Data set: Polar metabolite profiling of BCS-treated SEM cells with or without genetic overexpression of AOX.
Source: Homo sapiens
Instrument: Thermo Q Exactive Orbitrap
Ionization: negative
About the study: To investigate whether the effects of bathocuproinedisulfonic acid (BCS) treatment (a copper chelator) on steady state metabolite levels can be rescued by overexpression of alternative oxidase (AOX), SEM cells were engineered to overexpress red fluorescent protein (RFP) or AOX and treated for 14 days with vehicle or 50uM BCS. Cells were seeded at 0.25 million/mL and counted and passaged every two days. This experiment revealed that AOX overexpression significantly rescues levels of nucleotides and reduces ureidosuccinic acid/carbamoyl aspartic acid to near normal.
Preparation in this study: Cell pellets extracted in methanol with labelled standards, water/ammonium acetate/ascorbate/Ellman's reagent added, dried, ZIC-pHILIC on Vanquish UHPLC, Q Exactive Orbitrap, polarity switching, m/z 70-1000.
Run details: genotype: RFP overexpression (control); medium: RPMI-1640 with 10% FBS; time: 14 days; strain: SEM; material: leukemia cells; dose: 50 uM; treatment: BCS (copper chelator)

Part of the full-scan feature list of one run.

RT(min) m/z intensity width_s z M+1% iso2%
0.31 91.022 2.2e6 17 - - -
0.76 91.022 2.4e6 20 - - -
0.99 91.022 2.2e6 6 - - -
1.12 91.022 2.1e6 9 - - -
1.30 91.022 2.1e6 14 - - -
1.49 94.981 1.9e6 72 - - -
1.74 885.555 7.6e6 7 1 49 19
1.74 789.553 2.1e6 9 - - -
1.76 339.200 5.5e6 7 1 18 4
1.76 654.304 3.8e6 6 1 29 8
1.77 325.184 2.5e7 7 1 21 4
1.77 788.550 4.2e6 9 - - -
1.79 311.169 3.4e7 9 1 19 5
1.79 298.156 3.7e6 7 1 9 -
1.79 766.545 1.9e6 13 1 56 20
1.79 284.259 1.8e6 8 - - -
1.81 283.264 8.3e6 9 1 17 2
1.82 297.153 2.1e7 8 - - -
1.82 735.175 1.4e6 9 1 44 19
1.83 255.233 1.2e7 10 1 18 2
1.84 379.007 3.4e8 9 1 17 8
1.84 347.034 4.9e6 10 1 17 -
1.84 454.968 4.5e6 10 - - -
1.84 332.006 4.4e6 9 - - -
1.84 155.000 3.1e6 10 - - -
1.84 260.992 1.5e6 10 - - -
1.84 265.029 1.5e6 10 - - -
1.84 224.002 1.4e6 8 - - -
1.86 422.996 3.2e8 9 1 19 8
1.86 226.018 7.3e7 10 1 9 -
1.86 333.014 4.3e7 9 1 16 9
1.86 306.985 2.8e7 9 1 13 9
1.86 350.975 2.7e7 9 1 14 9
1.86 242.013 2.2e7 9 1 10 -
1.86 349.009 2.7e6 9 - - -
1.86 153.997 4.3e7 10 - - -
1.86 847.006 2.0e7 9 1 40 -
1.86 152.989 6.6e6 10 - - -
1.86 155.993 2.0e6 9 - - -
1.86 180.012 2.0e6 10 - - -
1.88 364.987 4.7e6 10 - - -
1.88 228.014 3.1e6 10 1 11 -
1.88 276.987 1.5e6 9 - - -
1.89 849.005 4.8e6 9 1 34 -
1.89 374.245 4.6e6 8 1 18 -
1.89 335.009 2.8e6 10 - - -
1.89 408.980 2.7e6 9 1 19 -
1.89 169.992 2.6e6 12 - - -
1.89 378.987 1.9e6 12 - - -
1.91 274.002 1.8e6 6 - - -
1.91 293.176 4.9e6 8 - - -
1.91 820.575 2.2e6 18 - - -
1.91 309.171 2.0e6 7 1 20 -
1.96 547.962 9.8e6 10 1 25 41
1.96 763.566 1.4e6 15 - - -
2.03 157.123 1.0e7 9 1 10 -
2.03 346.051 3.1e6 12 1 16 4
2.03 171.139 2.9e6 13 1 10 -
2.03 302.061 1.7e6 12 1 16 4
2.08 333.092 5.0e6 6 1 17 5
2.08 289.102 1.6e6 6 1 15 5
2.08 192.049 7.2e6 9 1 11 -
2.08 165.041 5.2e6 9 1 4 8
2.11 143.108 5.3e6 10 1 9 -
2.18 242.176 3.7e7 7 1 14 1
2.23 457.053 2.1e6 7 1 24 8
2.23 129.092 5.1e6 7 1 8 -
2.26 94.981 2.2e6 51 - - -
2.26 153.023 1.7e6 6 1 4 -
2.28 228.160 4.1e6 5 1 12 -
2.31 141.983 2.3e6 4 - - -
2.31 236.002 1.4e6 4 1 11 5
2.31 503.981 1.4e6 6 1 22 8
2.33 135.056 3.6e7 7 1 7 -
2.33 155.986 2.4e7 7 1 7 32
2.33 115.076 7.8e6 6 1 6 -
2.33 125.988 5.2e6 7 - - -
2.33 199.976 4.2e6 7 1 8 35
2.33 161.036 3.1e6 7 1 9 -
2.33 165.067 2.7e6 7 1 9 -
2.33 237.052 2.7e6 4 1 9 -
2.33 177.031 2.7e6 7 1 9 -
2.33 121.041 2.4e6 6 - - -
2.33 129.056 1.5e6 7 1 7 -
2.36 259.031 6.3e6 6 2 30 -
2.36 141.983 2.1e6 7 - - -
2.36 394.965 1.9e6 3 1 18 -
2.36 149.036 1.6e6 6 - - -
2.36 127.985 1.4e6 7 - - -
2.58 91.022 2.8e6 69 - - -
2.78 170.001 9.3e6 11 - - -
2.78 171.999 3.0e6 15 - - -
2.81 178.992 7.8e7 81 - - -
2.81 148.994 4.4e7 84 - - -
2.81 222.982 2.2e7 54 1 9 4
2.81 446.971 1.9e7 53 1 18 7
2.81 193.008 1.1e7 126 - - -
2.81 164.989 6.5e6 95 - - -
2.81 180.988 3.5e6 79 - - -
2.81 147.020 2.7e6 42 - - -
2.83 179.995 5.6e6 82 - - -
2.83 149.997 3.4e6 82 - - -
2.86 259.532 1.5e6 26 - - -
2.91 259.031 5.6e6 26 - - -
2.91 161.989 1.6e6 59 - - -
2.94 94.981 2.5e6 20 - - -
2.96 150.990 2.0e6 82 - - -
2.99 120.999 8.9e6 72 1 5 -
3.04 121.029 1.7e6 6 - - -
3.11 138.020 2.5e6 66 - - -
3.11 121.029 1.6e6 15 - - -
3.24 256.046 1.4e6 21 - - -
3.31 410.960 1.1e7 15 1 16 -
3.31 319.969 2.6e6 15 - - -
3.31 147.020 2.5e6 44 - - -
3.31 381.970 2.1e6 23 1 21 -
3.36 122.991 3.8e6 9 - - -
3.38 124.991 2.2e6 13 - - -
3.41 138.986 1.8e6 9 - - -
3.43 126.968 6.2e6 9 - - -
3.43 122.991 5.8e6 4 - - -
3.46 94.980 2.3e6 37 - - -
3.48 458.909 1.9e7 35 1 18 17
3.48 152.971 1.4e6 40 - - -
3.50 365.975 3.6e6 30 1 17 11
3.53 122.991 7.3e6 6 - - -
3.56 124.994 3.1e6 9 - - -
3.56 129.019 2.7e6 15 - - -
3.58 338.958 4.4e6 38 - - -
3.58 426.937 1.8e8 38 1 17 12
3.63 292.964 8.6e6 44 - - -
3.63 129.019 8.0e6 6 1 5 -
3.63 139.989 1.9e6 6 - - -
3.63 170.958 1.8e6 51 - - -
3.65 184.961 6.5e7 62 - - -
3.65 126.968 9.9e6 50 - - -
3.65 429.935 3.5e6 38 - - -
3.68 122.991 1.4e7 9 - - -
3.70 228.951 1.1e7 43 - - -
3.70 382.947 2.1e6 36 - - -
3.75 142.963 3.7e6 63 - - -
3.78 289.953 2.4e6 58 - - -
3.78 291.957 1.9e6 47 - - -
3.78 395.169 1.6e6 9 - - -
3.78 398.957 1.6e6 9 - - -
3.78 268.046 1.6e6 21 - - -
3.78 123.999 1.4e6 9 - - -
3.80 186.957 6.1e6 66 - - -
3.80 185.964 4.5e6 59 - - -
3.80 155.966 2.0e6 45 - - -
3.80 257.869 1.7e6 3 - - -
3.83 123.009 2.3e6 47 - - -
3.83 156.959 1.9e6 44 - - -
3.83 258.089 1.6e6 9 - - -
3.90 122.991 2.3e7 6 - - -
3.90 394.758 2.2e6 8 - - -
3.92 174.984 3.6e6 13 2 29 -
3.92 153.988 1.4e6 13 - - -
3.94 394.744 1.4e6 3 - - -
3.95 154.963 2.3e7 62 - - -
3.95 153.992 8.2e6 25 - - -
3.95 822.913 4.2e6 51 1 40 -
3.95 812.923 1.5e6 16 - - -
3.95 87.996 1.5e6 6 - - -
3.95 106.996 1.3e6 12 - - -
4.00 214.987 1.4e6 18 - - -
4.02 394.897 2.1e6 6 - - -
4.02 257.970 7.6e6 6 - - -
4.02 261.974 1.8e6 7 - - -
4.04 106.996 2.2e6 10 - - -
4.07 394.761 2.8e6 6 - - -
4.09 262.988 1.8e6 22 - - -
4.12 140.982 9.6e6 22 - - -
4.14 139.023 1.5e6 22 - - -
4.16 395.020 5.9e6 18 - - -
4.17 153.988 1.8e6 12 - - -
4.17 138.991 1.6e6 10 - - -
4.19 94.996 2.4e6 25 - - -
4.22 87.996 2.6e6 19 - - -
4.22 212.984 2.2e6 29 - - -
4.22 123.986 2.2e6 82 - - -
4.22 795.940 1.3e6 19 - - -
4.24 107.991 5.8e6 124 - - -
4.24 394.759 3.8e6 3 - - -
4.24 258.096 2.7e6 12 - - -
4.24 149.997 1.4e6 7 - - -
4.26 258.018 1.8e6 7 - - -
4.26 214.995 1.5e6 20 - - -
4.31 257.865 2.1e6 3 - - -
4.31 257.992 1.0e7 20 - - -
4.31 189.992 1.9e6 31 - - -
4.33 262.985 1.8e6 8 - - -
4.34 153.992 1.2e7 23 1 13 -
4.34 87.885 8.6e6 32 - - -
4.34 206.990 1.8e6 53 - - -
4.34 232.986 1.8e6 10 - - -
4.36 257.970 1.2e7 16 - - -
4.36 168.046 1.9e6 7 - - -
4.36 153.988 1.8e6 6 - - -
4.39 122.991 3.3e7 32 1 10 -
4.39 394.753 3.5e6 3 - - -
4.39 198.002 1.9e6 26 - - -
4.39 154.995 1.5e6 38 - - -
4.41 168.984 8.9e6 117 - - -
4.41 139.023 2.0e6 12 - - -
4.43 110.991 3.4e7 61 - - -
4.43 138.991 2.2e6 7 - - -
4.43 112.987 2.0e6 53 - - -
4.43 278.983 1.6e6 16 - - -
4.46 87.996 2.7e6 12 - - -
4.46 153.988 1.8e6 6 - - -
4.46 243.985 1.7e6 7 - - -
4.48 153.992 1.0e7 9 - - -
4.48 257.875 4.0e6 6 - - -
4.48 352.981 1.6e6 29 - - -
4.48 202.987 1.6e6 16 - - -
4.53 108.003 1.8e6 29 - - -
4.53 229.016 1.7e6 6 - - -
4.53 167.005 1.4e6 39 - - -
4.56 258.000 5.6e6 12 - - -
4.56 277.975 4.5e6 104 - - -
4.56 138.968 1.9e6 63 - - -
4.56 173.007 1.5e6 19 - - -
4.58 124.994 7.0e6 126 - - -
4.58 228.978 3.6e6 96 - - -
4.58 87.996 3.1e6 7 - - -
4.58 155.976 1.5e6 12 - - -
4.60 394.923 7.2e6 4 - - -
4.61 213.992 1.0e7 107 - - -
4.61 135.986 4.6e6 113 - - -
4.61 257.875 4.3e6 6 - - -
4.61 153.988 2.3e6 18 - - -
4.61 200.013 1.9e6 19 - - -
4.61 258.025 1.3e6 6 - - -
4.63 350.975 7.5e7 110 - - -
4.63 154.985 9.1e6 107 - - -
4.63 124.987 2.2e6 25 - - -
4.63 138.991 2.0e6 6 - - -
4.63 88.106 1.6e6 16 - - -
4.63 176.984 1.4e6 7 - - -
4.65 162.002 4.0e6 99 - - -
4.65 142.963 1.4e6 10 - - -
4.68 152.989 1.8e8 119 - - -
4.68 122.991 3.7e7 41 - - -
4.68 274.980 6.6e6 96 - - -
4.68 216.979 5.1e6 110 - - -
4.68 138.988 4.0e6 16 - - -
4.68 232.986 3.0e6 8 - - -
4.68 235.977 2.2e6 10 - - -
4.70 153.992 1.2e7 34 - - -
4.70 260.969 1.8e6 15 - - -
4.73 258.977 3.2e6 13 - - -
4.73 106.996 3.2e6 35 - - -
4.73 185.964 1.5e6 13 - - -
4.75 94.996 3.1e6 31 - - -
4.75 139.985 2.6e6 86 - - -
4.75 395.941 1.8e6 18 - - -
4.77 258.010 6.4e6 45 - - -
4.78 189.992 2.4e6 12 - - -
4.80 229.959 5.3e6 112 - - -
4.80 791.017 1.9e6 7 - - -
4.80 167.005 1.6e6 20 - - -
4.80 151.994 1.5e6 9 - - -
4.82 394.923 7.0e6 7 - - -
4.82 307.022 1.6e6 48 - - -
4.82 258.026 1.5e6 10 - - -
4.82 110.991 3.1e7 39 - - -
4.82 177.979 3.0e6 53 - - -
4.82 188.984 1.9e6 18 - - -
4.82 353.974 1.5e6 6 - - -
4.85 259.977 1.9e8 110 - - -
4.85 205.987 1.5e7 104 - - -
4.85 87.885 1.3e7 31 - - -
4.85 257.992 1.2e7 18 - - -
4.85 203.995 6.6e6 104 - - -
4.85 138.991 2.5e6 12 - - -
4.87 394.744 2.6e6 9 - - -
4.87 260.987 2.3e7 108 - - -
4.87 139.989 1.9e7 110 - - -
4.87 200.018 1.8e7 107 - - -
4.87 170.995 1.0e7 105 - - -
4.87 398.967 4.8e6 73 - - -
4.87 94.996 3.4e6 10 - - -
4.87 138.002 2.6e6 47 - - -
4.87 225.997 2.2e6 11 - - -
4.90 199.010 1.3e7 105 1 15 -
4.90 198.002 2.7e6 29 - - -
4.90 111.994 2.4e6 57 - - -
4.90 795.941 2.3e6 28 - - -
4.92 395.941 1.8e6 9 - - -
4.92 88.107 1.4e6 9 - - -
4.94 257.938 1.5e6 12 - - -
4.95 258.090 6.3e6 9 - - -
4.95 154.996 1.9e6 7 - - -
4.95 228.997 1.9e6 10 - - -
4.97 395.007 5.5e6 10 - - -
4.97 196.979 1.5e7 110 - - -
4.97 257.873 7.1e6 7 - - -
4.97 87.996 4.7e6 7 - - -
4.97 215.995 4.5e6 107 - - -
4.97 123.999 4.4e6 85 - - -
4.97 258.097 3.3e6 4 - - -
4.97 395.184 2.7e6 4 - - -
4.97 229.016 1.5e6 14 - - -
4.99 257.953 7.5e6 67 - - -
5.00 233.982 1.5e7 104 - - -
5.00 257.996 1.4e7 97 - - -
5.00 242.982 1.4e7 104 - - -
5.00 245.981 1.0e7 104 - - -
5.00 352.970 7.5e6 91 - - -
5.00 244.974 5.8e6 101 - - -
5.00 275.972 4.6e6 89 - - -
5.00 201.992 3.6e6 59 - - -
5.00 124.987 2.6e6 22 - - -
5.00 262.988 2.5e6 34 - - -
5.01 229.987 1.9e8 109 - - -
5.02 261.980 1.8e7 108 - - -
5.02 257.970 1.3e7 35 - - -
5.02 199.982 8.4e6 102 - - -
5.02 204.979 5.3e6 105 - - -
5.02 206.990 1.8e6 10 - - -
5.02 197.481 1.7e6 9 - - -
5.04 258.010 6.9e6 57 - - -
5.04 214.995 1.6e6 6 - - -
5.06 261.204 2.4e6 108 - - -
5.06 394.881 2.1e6 6 - - -
5.07 169.992 1.4e8 110 - - -
5.07 303.974 3.4e7 108 - - -
5.07 172.023 7.6e6 107 - - -
5.07 258.977 5.8e6 6 - - -
5.07 106.996 2.7e6 6 - - -
5.07 201.002 2.6e6 97 - - -
5.07 189.992 2.0e6 37 - - -
5.07 188.984 1.4e6 9 - - -
5.07 184.023 1.4e6 18 - - -
5.09 257.981 2.1e9 110 1 14 -
5.09 138.986 2.9e8 110 - - -
5.09 262.983 2.3e6 4 - - -
5.09 134.007 2.3e6 32 - - -
5.09 88.106 1.9e6 16 - - -
5.09 228.997 1.8e6 4 - - -
5.09 260.969 1.4e6 9 - - -
5.12 87.885 1.6e7 6 - - -
5.12 198.002 2.4e6 18 - - -
5.12 395.941 2.1e6 7 - - -
5.12 173.007 1.5e6 9 - - -
5.14 257.865 1.9e6 7 - - -
5.14 258.093 6.0e6 3 - - -
5.14 305.970 4.2e6 68 - - -
5.14 232.993 3.3e6 5 - - -
5.14 201.021 3.2e6 80 - - -
5.16 262.988 2.6e6 35 - - -
5.17 87.996 5.9e6 10 - - -
5.17 258.000 5.5e6 7 - - -
5.17 112.987 1.9e6 18 - - -
5.19 257.945 3.0e6 89 - - -
5.19 197.987 1.5e8 111 - - -
5.19 273.976 4.5e7 107 - - -
5.19 122.991 3.4e7 7 - - -
5.19 395.180 3.7e6 4 - - -
5.19 212.984 2.5e6 38 - - -
5.19 111.994 2.5e6 20 - - -
5.19 214.987 2.4e6 37 - - -
5.19 167.005 1.4e6 6 - - -
5.19 306.971 1.4e6 6 - - -
5.22 260.980 2.4e7 94 - - -
5.22 227.005 1.4e7 107 - - -
5.22 212.018 2.1e6 51 - - -
5.22 152.984 1.9e6 6 - - -
5.22 229.999 1.8e6 16 - - -
5.22 243.985 1.6e6 12 - - -
5.22 152.985 1.5e6 6 - - -
5.24 174.984 8.6e6 99 - - -
5.24 171.988 6.8e6 108 - - -
5.24 232.986 2.8e6 10 - - -
5.24 352.981 1.7e6 15 - - -
5.26 258.018 2.2e6 9 - - -
5.26 171.015 3.8e6 92 - - -
5.26 154.993 1.5e6 7 - - -
5.29 138.020 3.1e7 105 - - -
5.29 257.967 1.4e7 108 - - -
5.29 217.986 7.7e6 102 - - -
5.29 257.874 6.2e6 6 - - -
5.29 230.981 5.1e6 9 - - -
5.29 185.969 4.7e6 104 - - -
5.29 151.994 1.3e6 10 - - -
5.31 259.984 2.4e8 109 - - -
5.31 275.979 4.4e7 108 - - -
5.31 231.990 1.9e7 104 - - -
5.31 232.974 1.9e7 102 - - -
5.31 198.990 1.2e7 110 - - -
5.31 94.996 3.2e6 25 - - -
5.33 394.912 1.0e7 35 - - -
5.34 260.992 2.8e7 101 - - -
5.34 351.979 1.2e7 102 - - -
5.34 153.992 1.1e7 18 1 18 -
5.34 226.008 4.0e6 85 - - -
5.34 175.010 3.5e6 92 - - -
5.34 106.996 3.0e6 16 - - -
5.34 214.995 1.8e6 23 - - -
